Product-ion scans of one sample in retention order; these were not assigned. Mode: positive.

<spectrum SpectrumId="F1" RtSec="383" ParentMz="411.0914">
<peak_mz>95.088 106.077 167.054 223.063 225.016 225.047 226.051 227.001 227.039 228.025 271.027 283.030 285.161 300.059 301.048 301.066 302.058 411.092</peak_mz>
<rel>1.3 1.0 1.0 2.3 1.1 3.0 1.9 1.8 2.5 1.5 2.0 1.0 1.0 1.8 1.9 2.1 1.2 100.0</rel>
</spectrum>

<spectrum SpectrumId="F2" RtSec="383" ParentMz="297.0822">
<peak_mz>207.031 225.043 226.043 227.021 247.015 248.989 265.021 266.025 266.999 268.002 268.996 281.052 282.052 282.931 283.029 284.029 285.027</peak_mz>
<rel>2.9 31.0 4.8 3.8 2.5 3.1 11.3 3.6 39.0 8.5 6.0 14.6 4.2 2.3 100.0 20.1 12.7</rel>
</spectrum>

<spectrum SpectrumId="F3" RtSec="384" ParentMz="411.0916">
<peak_mz>167.054 223.043 224.034 225.041 226.045 227.039 228.039 243.008 299.064 300.062 301.057 302.053 315.037 317.026 358.968 360.966 373.028 411.091</peak_mz>
<rel>1.1 1.6 1.5 7.2 3.6 4.4 1.8 0.8 1.2 1.3 1.8 0.9 0.9 0.9 1.2 0.8 0.8 100.0</rel>
</spectrum>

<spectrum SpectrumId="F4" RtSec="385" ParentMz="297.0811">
<peak_mz>207.034 225.044 226.045 227.025 229.002 247.010 248.988 265.022 266.021 266.999 268.000 268.996 281.051 282.052 283.030 284.030 284.974 285.026</peak_mz>
<rel>2.5 29.3 5.6 6.6 2.2 2.9 5.6 11.9 4.0 55.3 12.8 6.0 17.3 4.5 100.0 25.9 2.0 16.2</rel>
</spectrum>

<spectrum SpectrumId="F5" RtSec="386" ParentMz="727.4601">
<peak_mz>641.365 727.461</peak_mz>
<rel>0.6 100.0</rel>
</spectrum>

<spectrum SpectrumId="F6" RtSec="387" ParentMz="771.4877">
<peak_mz>411.094 771.487</peak_mz>
<rel>0.7 100.0</rel>
</spectrum>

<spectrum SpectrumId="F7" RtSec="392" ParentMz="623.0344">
<peak_mz>287.954 289.944 329.953 331.954 351.959 353.954 393.968 395.963 413.975 415.972 455.987 457.982 475.992 477.988 540.006 541.006 558.016 623.030</peak_mz>
<rel>5.7 9.2 5.8 14.0 11.8 5.7 20.4 5.8 12.7 16.9 21.6 6.2 25.5 43.7 100.0 12.5 32.7 90.0</rel>
</spectrum>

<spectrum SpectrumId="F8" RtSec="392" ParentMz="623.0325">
<peak_mz>125.992 289.943 309.953 331.950 351.962 353.957 393.970 413.976 415.975 455.985 457.984 475.994 477.992 478.985 540.007 541.006 558.016 623.032</peak_mz>
<rel>5.3 7.3 5.2 12.6 9.4 5.3 24.2 15.6 16.1 16.3 7.7 21.4 43.0 6.6 100.0 12.3 30.9 95.2</rel>
</spectrum>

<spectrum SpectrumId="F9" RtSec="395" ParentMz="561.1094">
<peak_mz>107.086 147.009 173.095 208.204 211.105 225.166 301.033 355.065 356.039 356.079 357.052 357.084 375.017 477.211 561.110</peak_mz>
<rel>1.2 1.3 1.2 1.4 1.7 1.5 1.9 1.7 1.5 1.7 1.9 2.1 1.3 1.3 100.0</rel>
</spectrum>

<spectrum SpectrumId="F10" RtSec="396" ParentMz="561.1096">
<peak_mz>133.071 184.072 207.997 208.137 227.038 251.047 302.062 305.022 355.064 357.062 501.299 561.112</peak_mz>
<rel>2.5 2.5 2.0 2.2 2.4 1.9 2.2 3.4 2.1 4.8 2.0 100.0</rel>
</spectrum>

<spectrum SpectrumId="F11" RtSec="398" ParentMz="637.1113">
<peak_mz>112.079 113.090 172.084 184.079 187.096 227.049 359.029 375.188 412.071 620.115 637.105</peak_mz>
<rel>2.9 3.2 3.3 7.3 3.5 2.9 5.1 3.2 3.0 4.2 100.0</rel>
</spectrum>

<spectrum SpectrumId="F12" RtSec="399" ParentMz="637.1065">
<peak_mz>149.004 167.056 199.084 287.129 309.194 335.130 337.073 346.961 349.078 372.716 379.168 418.995 422.941 606.411 619.105 637.109</peak_mz>
<rel>1.3 2.7 1.3 1.4 2.7 1.7 1.3 1.5 1.5 1.5 1.5 1.6 1.4 1.4 1.7 100.0</rel>
</spectrum>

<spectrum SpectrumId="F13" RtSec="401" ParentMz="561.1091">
<peak_mz>223.063 224.063 225.046 226.043 227.043 228.034 261.219 299.070 301.053 309.204 457.348 501.296 559.148 561.109</peak_mz>
<rel>1.7 0.6 2.5 1.1 1.4 0.6 0.9 1.1 1.0 0.7 0.5 0.7 0.6 100.0</rel>
</spectrum>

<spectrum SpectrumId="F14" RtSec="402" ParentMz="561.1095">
<peak_mz>195.005 220.063 223.066 224.065 225.051 226.041 299.048 300.056 301.067 309.208 356.323 371.056 501.307 558.171 558.309 559.034 559.150 561.109</peak_mz>
<rel>0.9 0.7 0.9 1.8 1.7 1.0 0.8 0.7 1.4 0.8 0.7 0.7 0.8 1.2 0.7 0.7 5.5 100.0</rel>
</spectrum>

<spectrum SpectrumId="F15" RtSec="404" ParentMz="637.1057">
<peak_mz>107.084 114.930 132.067 170.051 184.076 213.110 302.829 309.196 398.042 435.020 471.066 473.076 480.955 491.057 621.116 637.108</peak_mz>
<rel>0.6 0.6 0.6 0.6 0.8 0.7 0.6 1.7 0.7 0.8 1.3 0.6 0.7 0.7 0.8 100.0</rel>
</spectrum>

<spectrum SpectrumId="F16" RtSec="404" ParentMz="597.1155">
<peak_mz>149.047 167.058 223.063 225.042 239.082 299.066 309.195 344.979 359.018 400.984 415.022 418.997 419.992 420.997 475.009 476.012 477.013 595.385</peak_mz>
<rel>22.7 100.0 14.0 27.3 12.0 26.2 13.4 18.8 30.2 24.1 17.0 84.0 31.7 19.6 17.7 11.6 10.8 22.9</rel>
</spectrum>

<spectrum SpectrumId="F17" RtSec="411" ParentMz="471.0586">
<peak_mz>167.059 219.148 225.040 243.014 299.059 326.963 343.983 344.969 345.980 346.915 346.972 359.026 415.034 416.047 417.034 433.012 436.370 471.061</peak_mz>
<rel>15.8 7.4 19.9 6.5 11.4 12.9 8.1 64.9 27.9 11.5 33.4 7.8 7.8 7.3 10.7 8.7 6.7 100.0</rel>
</spectrum>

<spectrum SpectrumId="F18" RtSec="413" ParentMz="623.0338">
<peak_mz>289.945 331.949 351.962 373.969 393.972 413.980 415.971 455.988 457.982 475.990 477.988 540.006 541.008 557.958 558.016 559.023 621.077 623.032</peak_mz>
<rel>5.3 8.8 7.2 6.2 21.5 16.8 16.0 21.3 5.2 17.3 41.2 100.0 13.0 5.5 32.5 6.3 14.6 97.3</rel>
</spectrum>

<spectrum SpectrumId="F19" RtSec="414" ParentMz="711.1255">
<peak_mz>167.055 184.078 299.034 333.228 355.063 357.245 411.088 492.034 608.988 648.341 709.095 711.128</peak_mz>
<rel>4.0 1.6 1.7 1.4 1.5 1.9 2.0 1.4 1.6 1.5 1.5 100.0</rel>
</spectrum>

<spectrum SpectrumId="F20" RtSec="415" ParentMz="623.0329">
<peak_mz>289.942 329.953 331.955 333.950 351.952 393.970 413.975 415.965 455.986 457.982 475.994 477.990 478.969 540.006 541.009 558.015 621.079 623.031</peak_mz>
<rel>5.2 5.6 13.7 6.0 6.4 24.0 15.8 13.4 20.7 8.7 29.0 36.4 5.4 100.0 14.9 32.0 17.8 97.3</rel>
</spectrum>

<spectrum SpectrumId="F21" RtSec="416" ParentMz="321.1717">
<peak_mz>183.152 193.015 207.022 209.012 211.028 212.030 213.028 225.040 226.045 227.025 228.024 229.004 232.141 245.031 246.029 247.011 268.124</peak_mz>
<rel>7.1 8.5 6.9 9.3 100.0 13.2 13.1 98.5 22.9 94.8 44.6 16.9 4.9 17.9 7.4 8.4 4.6</rel>
</spectrum>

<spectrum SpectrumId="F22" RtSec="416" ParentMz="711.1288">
<peak_mz>167.052 286.987 416.033 429.289 649.144 655.318 709.084 709.123 711.128</peak_mz>
<rel>7.6 5.5 5.1 4.4 4.9 4.9 4.5 4.5 100.0</rel>
</spectrum>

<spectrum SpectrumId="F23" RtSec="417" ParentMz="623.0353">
<peak_mz>287.952 289.941 291.937 311.951 331.951 351.957 393.967 413.978 415.971 455.986 475.994 477.987 478.980 540.006 541.008 558.013 621.078 623.034</peak_mz>
<rel>5.9 6.5 6.6 5.9 13.8 7.4 28.5 16.5 12.6 21.2 24.7 36.7 6.3 100.0 10.7 39.5 25.2 99.2</rel>
</spectrum>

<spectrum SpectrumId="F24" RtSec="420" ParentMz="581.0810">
<peak_mz>124.994 149.045 167.055 168.058 169.055 184.073 224.068 225.044 226.045 227.046 300.074 418.997 419.992 460.933 474.998 478.965 479.946 579.356</peak_mz>
<rel>6.0 8.2 35.2 10.9 7.4 100.0 12.7 38.8 5.8 5.9 5.9 10.5 8.5 8.2 14.2 11.3 5.9 6.4</rel>
</spectrum>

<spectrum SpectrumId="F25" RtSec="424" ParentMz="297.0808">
<peak_mz>207.033 225.042 226.039 227.021 229.002 247.011 248.988 265.019 266.023 266.998 267.997 268.995 281.050 282.049 283.029 284.030 285.026</peak_mz>
<rel>2.3 30.6 5.6 6.5 2.4 3.4 4.5 15.1 3.5 46.4 13.0 7.2 17.8 4.6 100.0 24.4 14.2</rel>
</spectrum>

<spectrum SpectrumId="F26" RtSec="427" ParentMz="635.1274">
<peak_mz>167.059 184.068 223.068 225.032 225.062 247.088 286.015 299.063 301.050 303.056 355.059 356.068 357.062 358.053 361.027 633.114 633.467 635.127</peak_mz>
<rel>0.9 0.8 2.4 0.8 2.1 0.7 0.9 2.4 0.9 0.9 1.8 1.1 1.9 0.8 0.7 0.8 1.0 100.0</rel>
</spectrum>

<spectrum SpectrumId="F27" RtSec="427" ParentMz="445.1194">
<peak_mz>149.049 167.058 168.053 225.042 226.045 227.016 285.005 299.061 327.080 341.011 342.976 343.008 343.967 344.008 356.074 359.023 360.028 361.017</peak_mz>
<rel>16.0 100.0 10.9 70.6 17.9 18.3 31.4 16.0 12.6 12.5 19.7 35.2 10.9 11.0 20.4 89.4 15.0 19.5</rel>
</spectrum>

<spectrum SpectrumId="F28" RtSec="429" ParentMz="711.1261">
<peak_mz>167.043 169.042 178.094 184.074 239.089 318.129 353.260 354.271 379.211 379.284 380.267 383.163 418.995 486.100 709.174 711.127</peak_mz>
<rel>1.4 0.9 1.0 1.0 1.1 1.0 4.6 2.2 1.2 1.2 1.3 1.1 2.4 1.0 1.2 100.0</rel>
</spectrum>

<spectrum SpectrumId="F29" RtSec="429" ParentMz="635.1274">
<peak_mz>175.034 184.074 197.055 221.084 222.147 287.015 300.040 300.068 309.192 373.221 375.992 486.104 524.404 635.127</peak_mz>
<rel>7.9 11.4 5.3 4.8 5.5 4.8 5.4 6.2 5.2 6.2 5.0 6.2 5.1 100.0</rel>
</spectrum>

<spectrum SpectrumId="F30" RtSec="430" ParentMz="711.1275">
<peak_mz>167.051 223.065 299.060 349.212 350.216 353.261 361.026 379.277 418.988 693.070 711.129</peak_mz>
<rel>0.5 0.9 0.5 2.2 1.0 1.1 0.7 1.7 0.6 0.6 100.0</rel>
</spectrum>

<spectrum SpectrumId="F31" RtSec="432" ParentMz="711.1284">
<peak_mz>349.210 353.264 354.267 379.275 380.284 693.090 693.118 711.127</peak_mz>
<rel>0.9 1.1 0.6 2.9 1.2 0.5 0.6 100.0</rel>
</spectrum>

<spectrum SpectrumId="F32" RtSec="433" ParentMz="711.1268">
<peak_mz>353.268 379.279 380.255 380.283 693.115 711.127</peak_mz>
<rel>1.9 4.1 0.6 1.1 0.7 100.0</rel>
</spectrum>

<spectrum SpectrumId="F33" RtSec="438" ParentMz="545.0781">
<peak_mz>167.057 283.260 303.034 349.212 418.974 419.996 420.975 485.114 486.120 487.111 488.396 516.418 543.148 545.075</peak_mz>
<rel>10.2 6.1 5.1 9.1 4.9 10.8 5.8 17.2 5.4 5.7 4.9 4.9 8.9 100.0</rel>
</spectrum>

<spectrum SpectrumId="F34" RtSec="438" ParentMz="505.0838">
<peak_mz>147.068 149.044 167.057 168.061 169.053 225.041 299.058 344.976 400.985 401.987 402.965 403.960 404.962 418.880 418.993 419.993 420.992 421.998</peak_mz>
<rel>4.7 9.4 48.4 4.8 3.8 6.8 5.1 4.2 30.1 9.6 20.5 6.2 5.4 2.7 100.0 34.5 20.8 6.6</rel>
</spectrum>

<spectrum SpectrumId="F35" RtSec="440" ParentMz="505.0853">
<peak_mz>147.065 149.046 167.056 168.057 169.054 225.042 285.014 299.061 344.974 400.982 401.982 402.967 403.965 404.959 418.994 419.993 420.993 421.992</peak_mz>
<rel>2.4 12.1 52.9 4.2 2.8 4.0 2.0 4.7 3.9 26.1 9.0 18.4 7.3 5.1 100.0 32.3 24.6 5.4</rel>
</spectrum>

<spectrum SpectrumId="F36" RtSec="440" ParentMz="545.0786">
<peak_mz>134.997 184.082 313.273 325.142 402.974 403.992 418.993 419.986 420.939 420.992 422.000 485.107 486.127 487.069 487.112 516.438 543.116 545.084</peak_mz>
<rel>3.1 6.8 3.4 3.2 4.6 4.3 10.3 7.8 3.9 9.0 4.0 7.6 4.3 3.4 8.2 3.1 3.1 100.0</rel>
</spectrum>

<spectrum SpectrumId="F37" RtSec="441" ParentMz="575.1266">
<peak_mz>135.003 184.074 199.034 207.041 225.052 227.042 228.057 244.146 252.954 301.067 343.000 406.384 573.101 575.128</peak_mz>
<rel>2.0 11.1 2.7 2.0 5.7 3.5 2.0 2.0 2.5 4.5 2.1 2.2 3.7 100.0</rel>
</spectrum>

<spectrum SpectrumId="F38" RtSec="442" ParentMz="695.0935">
<peak_mz>223.065 225.058 242.150 252.893 271.250 301.047 343.183 486.022 635.049 635.126 636.042 636.134 637.134 638.120 639.105 657.115 692.150 695.100</peak_mz>
<rel>4.9 8.5 4.6 5.0 5.1 4.8 4.9 5.5 11.1 53.6 5.0 40.6 20.3 9.7 7.8 5.9 7.6 100.0</rel>
</spectrum>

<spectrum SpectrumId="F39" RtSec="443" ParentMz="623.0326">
<peak_mz>287.943 289.944 329.951 331.953 351.962 373.962 393.970 395.972 413.978 415.973 455.987 457.986 475.993 477.989 540.007 541.008 558.019 623.028</peak_mz>
<rel>6.7 8.0 6.5 12.0 9.6 7.5 17.7 6.0 13.1 11.1 20.0 6.7 17.1 38.8 100.0 11.1 32.3 93.4</rel>
</spectrum>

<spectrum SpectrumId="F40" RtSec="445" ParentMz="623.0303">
<peak_mz>269.940 287.945 289.946 291.940 331.952 333.948 351.960 393.967 413.980 415.973 455.986 475.991 477.989 478.985 540.006 541.008 558.013 623.030</peak_mz>
<rel>5.8 6.2 8.9 6.5 12.2 6.3 9.3 23.5 14.2 9.9 19.0 20.2 35.5 7.1 100.0 13.8 32.3 84.7</rel>
</spectrum>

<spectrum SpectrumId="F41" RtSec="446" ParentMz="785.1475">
<peak_mz>167.057 184.014 184.073 185.069 225.046 281.065 287.008 299.063 339.282 367.088 421.005 469.320 471.118 476.017 478.960 485.075 545.089 785.153</peak_mz>
<rel>2.3 2.4 79.2 6.7 5.4 2.0 2.0 2.3 3.7 2.1 2.4 2.1 1.9 2.2 2.4 3.0 3.1 100.0</rel>
</spectrum>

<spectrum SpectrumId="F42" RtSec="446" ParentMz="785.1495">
<peak_mz>105.082 125.008 167.051 184.074 223.067 225.053 226.040 239.089 299.067 415.036 418.974 479.962 781.214 785.147</peak_mz>
<rel>2.6 3.0 3.5 100.0 3.4 3.2 3.0 4.2 3.7 3.9 2.5 2.7 2.6 94.1</rel>
</spectrum>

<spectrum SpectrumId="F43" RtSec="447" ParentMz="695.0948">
<peak_mz>149.043 167.054 184.061 223.069 225.050 226.903 299.063 301.186 301.212 417.028 493.055 635.130 636.125 637.124 691.501 693.031 693.144 695.096</peak_mz>
<rel>1.5 1.9 1.3 1.6 2.8 1.3 1.4 1.4 2.0 1.8 1.5 2.0 2.2 2.5 1.3 1.5 3.5 100.0</rel>
</spectrum>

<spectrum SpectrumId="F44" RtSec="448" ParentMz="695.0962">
<peak_mz>167.062 223.059 225.031 226.952 301.235 344.975 362.035 379.269 416.037 417.033 439.187 635.134 636.106 637.098 677.052 692.278 693.137 695.097</peak_mz>
<rel>2.3 1.6 1.1 1.1 1.2 1.2 1.2 1.3 1.3 1.5 1.0 1.1 1.4 1.2 1.0 1.1 2.3 100.0</rel>
</spectrum>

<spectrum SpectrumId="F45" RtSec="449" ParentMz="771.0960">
<peak_mz>167.066 184.074 222.053 339.036 545.073 635.102 769.069 769.129 771.093</peak_mz>
<rel>12.4 42.4 5.4 5.7 6.1 8.5 5.8 21.3 100.0</rel>
</spectrum>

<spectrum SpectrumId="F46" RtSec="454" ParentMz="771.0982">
<peak_mz>133.054 149.050 156.059 168.061 174.030 184.074 224.942 227.035 234.162 327.227 328.214 377.243 378.278 485.420 612.006 659.338 769.116 771.090</peak_mz>
<rel>2.5 2.3 2.4 2.4 2.2 34.4 2.8 3.1 2.6 3.6 3.1 2.3 2.3 2.7 2.4 2.3 26.5 100.0</rel>
</spectrum>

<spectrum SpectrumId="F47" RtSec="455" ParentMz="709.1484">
<peak_mz>184.070 223.028 223.063 224.063 225.048 227.038 299.058 300.059 301.072 302.067 355.071 356.071 357.039 357.074 361.020 377.241 707.138 709.147</peak_mz>
<rel>1.0 1.0 7.0 2.7 2.5 2.1 2.1 2.2 1.9 0.9 0.9 1.7 1.0 0.9 1.4 1.4 0.9 100.0</rel>
</spectrum>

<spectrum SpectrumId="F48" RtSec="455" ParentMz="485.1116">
<peak_mz>140.071 223.068 227.037 228.056 299.044 301.064 319.204 431.075 485.111</peak_mz>
<rel>4.3 4.3 6.1 4.3 4.8 4.7 3.9 4.1 100.0</rel>
</spectrum>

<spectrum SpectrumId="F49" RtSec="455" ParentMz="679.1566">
<peak_mz>140.069 167.060 184.072 299.061 330.956 418.015 546.047 546.082 547.061 559.119 560.051 560.140 560.899 561.122 619.100 620.112 621.073 679.157</peak_mz>
<rel>13.9 3.1 4.7 2.8 2.4 2.5 2.5 2.4 2.6 9.3 2.5 8.1 2.5 11.3 3.9 2.9 3.1 100.0</rel>
</spectrum>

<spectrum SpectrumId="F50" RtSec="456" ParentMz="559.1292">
<peak_mz>223.062 225.051 227.042 287.005 299.063 301.057 357.066 358.066 559.129</peak_mz>
<rel>0.6 1.0 0.7 0.6 0.7 0.8 1.1 0.6 100.0</rel>
</spectrum>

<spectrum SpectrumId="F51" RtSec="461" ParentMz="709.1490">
<peak_mz>223.064 225.059 227.045 282.031 287.005 299.066 300.063 301.061 355.074 356.067 357.073 358.055 371.851 373.083 559.129 694.224 707.192 709.148</peak_mz>
<rel>1.4 1.2 1.2 0.7 1.0 2.0 0.8 2.2 1.4 1.0 2.3 1.2 0.8 0.9 1.1 0.7 1.1 100.0</rel>
</spectrum>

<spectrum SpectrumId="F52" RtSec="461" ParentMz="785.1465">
<peak_mz>168.056 184.075 185.076 225.063 239.092 355.067 359.035 361.018 417.030 419.995 507.101 559.136 560.094 560.130 581.115 582.088 768.135 785.146</peak_mz>
<rel>0.9 39.9 2.3 0.9 1.4 1.3 2.1 1.5 0.9 1.2 1.2 1.4 1.1 1.7 1.3 1.0 0.9 100.0</rel>
</spectrum>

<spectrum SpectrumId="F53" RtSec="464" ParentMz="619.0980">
<peak_mz>290.928 331.951 333.950 351.958 393.973 413.983 415.973 455.986 475.993 477.984 540.006 541.012 558.016 559.128 560.130 561.136 562.126 619.096</peak_mz>
<rel>7.5 8.4 6.4 10.1 26.7 9.9 13.0 21.5 24.2 39.1 91.8 8.8 35.4 44.6 15.9 13.3 7.0 100.0</rel>
</spectrum>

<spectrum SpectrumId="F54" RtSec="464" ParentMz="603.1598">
<peak_mz>104.109 124.998 167.063 184.018 184.074 185.054 258.115 420.975 421.995 422.994 423.368 543.346 588.435 603.163</peak_mz>
<rel>14.0 2.9 3.6 2.9 100.0 2.5 6.0 2.4 3.4 2.1 2.5 2.8 6.3 36.9</rel>
</spectrum>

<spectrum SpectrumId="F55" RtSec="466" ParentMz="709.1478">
<peak_mz>225.045 227.025 227.041 287.009 299.066 300.061 301.055 355.026 355.066 356.072 357.066 358.068 371.106 373.100 385.232 429.084 559.124 709.149</peak_mz>
<rel>1.0 0.6 0.7 0.7 1.7 1.0 1.0 0.6 1.5 1.3 1.7 1.0 0.6 0.6 0.5 0.6 0.8 100.0</rel>
</spectrum>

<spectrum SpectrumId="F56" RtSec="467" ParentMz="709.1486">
<peak_mz>184.077 223.061 225.054 227.030 285.004 299.063 300.055 301.053 302.060 355.070 356.043 356.074 357.069 358.065 373.079 706.191 707.134 709.149</peak_mz>
<rel>0.8 1.6 0.7 0.7 0.6 2.2 0.9 1.0 0.8 1.2 0.9 1.2 1.0 0.8 0.6 0.8 0.9 100.0</rel>
</spectrum>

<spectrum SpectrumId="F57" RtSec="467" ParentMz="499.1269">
<peak_mz>158.961 184.075 184.893 225.051 226.042 227.037 237.070 238.061 238.087 239.025 239.079 241.081 275.180 301.061 496.332 497.339 499.124</peak_mz>
<rel>2.6 3.8 2.0 3.2 3.6 4.0 7.2 2.4 2.2 2.1 5.1 2.0 2.0 2.8 2.2 3.8 100.0</rel>
</spectrum>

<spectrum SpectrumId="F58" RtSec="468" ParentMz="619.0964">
<peak_mz>289.940 290.929 331.954 351.956 393.971 413.969 415.980 455.990 475.993 477.982 540.006 541.010 558.018 559.128 560.128 561.116 617.171 619.095</peak_mz>
<rel>4.7 4.6 11.4 9.0 21.3 12.1 8.4 11.6 22.8 27.3 76.7 6.4 26.7 17.7 11.5 6.7 12.4 100.0</rel>
</spectrum>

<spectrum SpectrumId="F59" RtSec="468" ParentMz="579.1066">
<peak_mz>149.046 167.057 168.055 169.057 184.070 239.100 240.097 299.056 300.065 359.036 360.030 419.001 419.983 420.997 474.998 476.004 476.993 493.016</peak_mz>
<rel>26.7 100.0 9.7 7.0 14.9 16.4 7.5 23.9 6.5 16.7 7.0 24.0 6.3 7.1 21.9 8.0 6.4 7.6</rel>
</spectrum>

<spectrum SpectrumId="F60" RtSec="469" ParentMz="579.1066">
<peak_mz>104.108 125.063 149.045 167.056 168.057 169.062 184.075 225.044 239.092 299.061 303.020 341.020 359.024 360.025 419.000 419.991 475.003 476.002</peak_mz>
<rel>10.8 9.2 15.8 100.0 32.4 7.8 54.7 23.3 21.4 30.9 9.7 9.9 10.1 14.1 23.4 11.2 11.4 9.6</rel>
</spectrum>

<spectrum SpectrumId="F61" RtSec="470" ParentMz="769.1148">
<peak_mz>184.075 287.022 302.994 345.992 491.067 513.106 709.025 709.150 710.152 711.143 712.142 713.128 769.118</peak_mz>
<rel>34.7 5.5 4.6 6.7 17.2 4.6 6.1 63.6 47.4 23.0 18.0 10.1 100.0</rel>
</spectrum>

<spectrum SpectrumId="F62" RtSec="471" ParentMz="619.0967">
<peak_mz>184.072 289.940 331.951 351.959 352.942 393.972 413.971 415.974 455.990 457.977 475.993 477.987 539.898 540.006 558.016 559.131 560.125 619.097</peak_mz>
<rel>4.6 4.0 8.4 4.4 3.0 16.3 7.3 7.3 13.0 2.9 14.3 21.9 3.7 51.6 18.3 4.9 3.2 100.0</rel>
</spectrum>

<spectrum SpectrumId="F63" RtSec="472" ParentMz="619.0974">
<peak_mz>184.078 289.941 311.946 331.953 351.959 393.965 413.979 415.970 455.983 457.998 475.989 477.991 478.990 540.007 541.001 558.013 559.138 619.097</peak_mz>
<rel>7.9 7.6 5.4 11.6 8.8 16.0 16.6 16.2 16.9 6.0 19.8 35.7 6.3 72.9 5.9 27.9 5.8 100.0</rel>
</spectrum>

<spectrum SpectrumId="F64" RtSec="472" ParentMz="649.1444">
<peak_mz>224.060 225.017 225.058 244.979 264.263 285.020 287.002 299.044 300.057 301.058 303.017 303.054 356.041 357.077 418.978 526.256 647.190 649.148</peak_mz>
<rel>1.1 1.1 2.6 1.2 1.4 1.0 1.3 1.3 1.8 3.3 1.1 1.5 1.3 2.0 1.1 1.2 2.2 100.0</rel>
</spectrum>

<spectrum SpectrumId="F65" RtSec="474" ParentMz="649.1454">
<peak_mz>105.068 134.999 145.098 161.132 208.154 220.179 221.008 225.058 239.089 299.070 489.276 611.044 647.143 649.149</peak_mz>
<rel>4.8 4.8 4.6 5.8 5.5 5.0 4.3 6.8 4.8 5.3 4.8 6.9 6.7 100.0</rel>
</spectrum>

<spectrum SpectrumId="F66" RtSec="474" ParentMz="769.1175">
<peak_mz>184.073 226.950 239.027 286.986 314.977 417.028 486.088 559.112 565.080 709.153 710.099 710.164 711.089 711.153 712.144 712.170 767.176 769.115</peak_mz>
<rel>23.9 5.4 3.1 3.1 2.7 3.6 3.2 2.8 4.3 8.2 5.4 8.9 3.6 5.2 2.9 4.3 4.4 100.0</rel>
</spectrum>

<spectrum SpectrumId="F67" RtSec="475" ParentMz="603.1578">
<peak_mz>104.057 104.107 124.995 127.101 184.074 190.967 226.041 238.049 299.029 350.802 361.029 418.025 421.977 517.340 572.491 588.431 601.207 603.158</peak_mz>
<rel>5.6 12.4 6.5 4.6 100.0 4.9 5.2 4.6 5.9 4.6 5.4 4.6 7.0 5.2 4.6 6.7 5.7 45.2</rel>
</spectrum>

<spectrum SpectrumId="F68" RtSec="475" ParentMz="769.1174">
<peak_mz>99.086 184.073 226.952 274.885 330.260 364.263 493.042 569.355 709.086 709.149 710.129 713.167 765.487 766.203 767.118 767.165 767.203 769.113</peak_mz>
<rel>2.4 11.3 3.6 2.1 2.1 2.4 2.2 3.9 2.5 5.6 4.7 2.1 2.5 2.9 2.2 3.2 5.0 100.0</rel>
</spectrum>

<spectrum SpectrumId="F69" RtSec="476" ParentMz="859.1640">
<peak_mz>184.075 185.079 263.232 299.065 300.068 534.968 560.140 859.162</peak_mz>
<rel>75.4 5.1 2.7 7.3 5.8 3.2 3.2 100.0</rel>
</spectrum>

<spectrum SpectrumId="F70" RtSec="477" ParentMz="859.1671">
<peak_mz>98.989 184.073 185.085 239.097 260.948 270.981 355.077 436.944 465.243 477.004 478.974 491.039 493.251 534.958 545.060 673.646 857.166 859.167</peak_mz>
<rel>1.9 35.1 1.9 1.6 1.6 1.6 2.3 1.9 1.7 1.8 1.8 2.3 1.5 1.8 1.5 2.0 3.5 100.0</rel>
</spectrum>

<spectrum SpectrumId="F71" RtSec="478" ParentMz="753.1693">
<peak_mz>104.110 130.083 140.075 152.964 184.060 224.065 225.057 285.022 285.269 329.229 416.027 491.049 559.120 560.137 619.105 620.071 694.116 711.135</peak_mz>
<rel>55.0 48.3 68.5 49.0 47.0 46.3 100.0 48.3 45.6 51.7 52.3 50.3 63.8 49.7 66.4 46.3 59.7 50.3</rel>
</spectrum>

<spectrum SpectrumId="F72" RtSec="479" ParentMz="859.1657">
<peak_mz>167.059 168.052 184.075 185.080 239.089 299.065 300.066 355.067 356.056 359.018 388.762 417.034 568.422 619.108 694.113 856.170 857.190 859.165</peak_mz>
<rel>1.9 1.1 16.1 0.8 2.5 1.8 1.8 1.3 1.2 1.1 0.8 0.8 0.8 0.8 0.9 0.9 2.0 100.0</rel>
</spectrum>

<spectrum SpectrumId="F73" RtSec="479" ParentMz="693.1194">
<peak_mz>150.048 167.057 223.065 224.067 225.047 227.044 329.238 356.052 358.057 419.008 420.003 420.966 491.004 514.456 559.123 691.083 691.181 693.120</peak_mz>
<rel>1.1 2.3 1.7 1.5 1.8 1.6 1.2 1.2 2.0 1.1 1.2 1.2 1.1 1.3 1.5 1.5 1.7 100.0</rel>
</spectrum>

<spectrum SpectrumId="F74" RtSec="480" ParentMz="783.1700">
<peak_mz>184.073 223.022 223.065 224.062 225.001 225.063 226.053 227.044 299.029 299.067 300.060 301.058 355.074 356.074 357.072 429.083 431.078 783.167</peak_mz>
<rel>10.9 0.6 2.4 0.9 0.8 1.8 0.8 0.9 0.7 3.1 2.4 2.2 1.2 0.8 0.9 1.2 1.1 100.0</rel>
</spectrum>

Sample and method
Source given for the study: animalia
Instrument: maXis
Preparation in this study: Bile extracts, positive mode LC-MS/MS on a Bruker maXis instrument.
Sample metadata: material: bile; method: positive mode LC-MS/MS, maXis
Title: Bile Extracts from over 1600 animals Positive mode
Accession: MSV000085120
